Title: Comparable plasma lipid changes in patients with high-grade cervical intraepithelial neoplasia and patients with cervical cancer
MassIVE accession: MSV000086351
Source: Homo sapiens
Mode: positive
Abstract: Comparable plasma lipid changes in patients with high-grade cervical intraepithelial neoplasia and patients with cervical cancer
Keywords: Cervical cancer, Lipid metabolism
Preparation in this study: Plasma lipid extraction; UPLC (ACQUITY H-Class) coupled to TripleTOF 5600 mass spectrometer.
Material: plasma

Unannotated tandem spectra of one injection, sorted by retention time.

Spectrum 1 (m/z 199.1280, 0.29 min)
strong (>30%): 158.006 158.012 158.015
medium (5-30%): 98.976 98.978 111.119 157.098 157.971 157.974

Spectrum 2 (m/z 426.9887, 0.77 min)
strong (>30%): 344.979 344.985 344.990 426.995
medium (5-30%): 262.970

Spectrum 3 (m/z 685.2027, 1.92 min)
strong (>30%): 685.203
medium (5-30%): 140.919 341.013 560.861 560.958 562.887 564.417

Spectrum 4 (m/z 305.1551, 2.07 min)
strong (>30%): 305.153
medium (5-30%): 59.062 184.988 200.165 288.221

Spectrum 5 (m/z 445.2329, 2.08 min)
strong (>30%): 445.230 445.239
medium (5-30%): 59.060 59.068 341.008 429.066 429.092

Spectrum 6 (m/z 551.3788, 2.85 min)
strong (>30%): 551.373 551.380
weak (<5%): 59.066 126.104 492.338 507.186 510.200 531.048

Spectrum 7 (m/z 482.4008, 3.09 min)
strong (>30%): 482.396 482.406
medium (5-30%): 283.173 465.367

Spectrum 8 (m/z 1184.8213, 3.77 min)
strong (>30%): 1184.809 1184.823 1184.833
medium (5-30%): 656.552 724.406 1167.824

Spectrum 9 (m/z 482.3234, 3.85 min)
strong (>30%): 341.306 482.325
medium (5-30%): 341.295 341.327 465.367 465.379

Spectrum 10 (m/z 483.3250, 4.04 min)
strong (>30%): 483.324 483.330
medium (5-30%): 342.298 342.314 465.302 465.315 466.370 466.382
weak (<5%): 59.063

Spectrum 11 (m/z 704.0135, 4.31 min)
strong (>30%): 704.008 704.019
weak (<5%): 133.082

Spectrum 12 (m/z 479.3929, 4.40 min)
strong (>30%): 88.112 479.390 479.396
medium (5-30%): 88.108 88.116 88.119 89.119

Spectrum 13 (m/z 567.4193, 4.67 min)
strong (>30%): 567.411 567.421
medium (5-30%): 185.130 283.205 487.352 549.396 549.403
weak (<5%): 523.923 526.229 527.373 549.032 549.370 552.384

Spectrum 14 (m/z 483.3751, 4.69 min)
strong (>30%): 474.867 483.378
medium (5-30%): 340.205 466.352 474.858 475.378

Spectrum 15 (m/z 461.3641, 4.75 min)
strong (>30%): 452.861 461.361
medium (5-30%): 89.064 221.132 318.197 445.098 445.125 452.837 452.843 453.351

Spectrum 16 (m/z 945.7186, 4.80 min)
strong (>30%): 945.714 945.727
medium (5-30%): 564.722 777.893 792.438 856.642 858.412 860.658 860.674 882.653 883.413 883.703 883.883 884.026

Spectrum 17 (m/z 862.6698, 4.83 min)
strong (>30%): 862.661 862.673
weak (<5%): 343.331 759.245 775.058 788.684 800.653 800.853 801.004 801.148 801.216

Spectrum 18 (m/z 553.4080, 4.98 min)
strong (>30%): 553.404
medium (5-30%): 184.071
weak (<5%): 59.060 306.093 352.194 381.033 419.169 446.147 447.943 465.202 473.334 491.174 493.193 494.225

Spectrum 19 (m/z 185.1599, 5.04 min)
strong (>30%): 84.084 125.032 126.092 144.031 185.160
medium (5-30%): 53.039 58.069

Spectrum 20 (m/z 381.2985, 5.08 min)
strong (>30%): 381.295
medium (5-30%): 364.306
weak (<5%): 88.120 213.221 227.138 233.159 240.944 280.135 280.964 296.863

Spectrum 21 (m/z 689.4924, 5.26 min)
strong (>30%): 689.483 689.494
medium (5-30%): 265.159 627.941

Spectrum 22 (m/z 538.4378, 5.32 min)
strong (>30%): 283.056 505.099 521.120 521.146 538.437
medium (5-30%): 60.070

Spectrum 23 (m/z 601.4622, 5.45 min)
strong (>30%): 601.455 601.462
medium (5-30%): 539.844
weak (<5%): 134.957

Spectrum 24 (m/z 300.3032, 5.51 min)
strong (>30%): 283.172 283.177 283.182
medium (5-30%): 133.083 177.110 282.260 300.302

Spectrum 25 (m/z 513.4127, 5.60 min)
strong (>30%): 513.405 513.412 513.418
medium (5-30%): 95.047 133.088 343.185 426.240 428.884 437.364 451.770 451.797 453.198 453.905 469.145 504.877

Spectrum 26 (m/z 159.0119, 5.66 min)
strong (>30%): 98.974 98.978
medium (5-30%): 54.989 97.069 99.977 159.013

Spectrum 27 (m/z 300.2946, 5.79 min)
strong (>30%): 283.168 283.172
medium (5-30%): 89.056 133.091 283.160 283.184 300.297
weak (<5%): 285.901

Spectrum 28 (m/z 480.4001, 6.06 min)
strong (>30%): 88.113 445.361 445.372 463.379 463.391 463.397 463.403 480.397

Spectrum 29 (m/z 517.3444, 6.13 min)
strong (>30%): 517.341 517.347
medium (5-30%): 59.061 363.172 419.227 475.279 475.285 475.304 475.319

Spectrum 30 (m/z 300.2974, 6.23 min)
strong (>30%): 283.168 283.172 283.179
medium (5-30%): 177.112 282.310 283.163 283.284
weak (<5%): 59.079 283.213 283.270
